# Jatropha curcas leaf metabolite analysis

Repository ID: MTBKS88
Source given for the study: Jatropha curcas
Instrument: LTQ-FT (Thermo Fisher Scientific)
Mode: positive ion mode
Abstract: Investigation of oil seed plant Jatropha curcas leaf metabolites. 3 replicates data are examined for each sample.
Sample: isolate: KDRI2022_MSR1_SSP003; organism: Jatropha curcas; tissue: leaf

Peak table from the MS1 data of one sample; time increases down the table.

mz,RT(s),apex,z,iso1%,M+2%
608.266,2125,4.4e3,-,-,-
1118.694,2125,3.6e3,-,-,-
553.930,2128,4.6e3,-,-,-
304.634,2129,1.0e4,-,-,-
405.208,2129,7.8e3,2,32,-
405.196,2129,6.7e3,2,52,-
810.343,2129,2.9e3,-,-,-
811.403,2131,1.8e4,-,-,-
1028.450,2131,5.3e3,-,-,-
269.809,2131,3.9e3,-,-,-
249.206,2133,1.1e4,-,-,-
305.136,2133,7.1e3,-,-,-
309.004,2133,7.1e3,-,-,-
382.029,2133,6.9e3,-,-,-
611.278,2133,4.4e3,-,-,-
376.022,2133,3.7e3,-,-,-
470.357,2134,1.0e4,-,-,-
1047.464,2134,7.9e3,-,-,-
415.448,2134,6.6e3,-,-,-
812.420,2134,5.5e3,-,-,-
381.036,2136,1.2e4,-,-,-
553.596,2136,1.1e4,-,-,-
376.047,2136,3.1e3,-,-,-
645.273,2138,2.3e4,-,-,-
433.113,2138,7.5e3,-,-,-
570.326,2138,7.3e3,-,-,-
539.546,2138,3.8e3,-,-,-
645.246,2138,3.3e3,-,-,-
635.297,2138,3.2e3,-,-,-
469.361,2138,3.1e3,-,-,-
640.318,2139,1.3e4,-,-,-
605.281,2139,7.8e3,-,-,-
405.459,2139,6.4e3,-,-,-
822.911,2139,2.9e3,-,-,-
1120.729,2141,7.3e3,-,-,-
517.264,2143,1.6e4,-,-,-
539.247,2143,1.1e4,-,-,-
631.263,2143,3.5e3,-,-,-
380.042,2143,3.2e3,-,-,-
553.262,2146,1.4e4,-,-,-
311.996,2146,1.3e4,-,-,-
491.336,2146,7.7e3,-,-,-
470.357,2147,9.7e3,-,-,-
305.142,2147,7.8e3,-,-,-
382.029,2147,6.4e3,-,-,-
415.198,2147,6.2e3,-,-,-
608.267,2147,6.0e3,-,-,-
818.414,2147,4.2e3,2,93,-
612.290,2147,3.5e3,-,-,-
603.299,2149,9.1e3,-,-,-
598.344,2149,9.0e3,-,-,-
415.449,2149,3.6e3,-,-,-
603.274,2149,3.0e3,-,-,-
433.113,2152,8.6e3,-,-,-
581.317,2152,5.0e3,-,-,-
821.391,2152,4.1e3,1,73,-
313.992,2152,3.2e3,-,-,-
843.408,2152,3.0e3,-,-,-
811.905,2156,7.6e3,-,-,-
266.233,2156,7.0e3,-,-,-
599.347,2156,4.0e3,-,-,-
272.191,2156,3.7e3,-,-,-
819.987,2157,5.0e3,-,-,-
626.279,2157,4.3e3,-,-,-
811.444,2157,3.4e3,-,-,-
304.641,2159,1.3e4,-,-,-
843.455,2159,1.1e4,-,-,-
304.634,2159,9.1e3,-,-,-
541.282,2159,7.6e3,-,-,-
208.039,2159,5.6e3,-,-,-
271.188,2160,2.2e4,-,-,-
405.459,2160,6.4e3,-,-,-
229.140,2162,4.9e3,-,-,-
203.096,2162,3.3e3,-,-,-
312.998,2164,3.6e3,-,-,-
236.184,2167,2.2e4,-,-,-
224.186,2167,4.5e3,-,-,-
539.602,2168,5.2e3,-,-,-
359.751,2168,5.2e3,-,-,-
207.159,2168,5.1e3,-,-,-
229.137,2168,4.0e3,-,-,-
229.141,2170,8.4e3,-,-,-
466.264,2172,1.8e4,-,-,-
309.004,2172,6.9e3,-,-,-
208.039,2172,5.9e3,-,-,-
539.643,2172,3.8e3,-,-,-
376.022,2172,3.5e3,-,-,-
580.333,2173,8.5e3,-,-,-
266.233,2173,5.5e3,-,-,-
311.001,2173,5.5e3,-,-,-
471.215,2173,5.2e3,-,-,-
611.278,2173,3.8e3,-,-,-
585.288,2175,1.8e4,-,-,-
563.307,2175,5.8e3,-,-,-
413.217,2175,4.4e3,-,-,-
466.250,2175,3.5e3,-,-,-
431.215,2175,3.0e3,-,-,-
431.228,2176,1.8e4,-,-,-
553.262,2176,1.2e4,-,-,-
471.205,2176,7.3e3,-,-,-
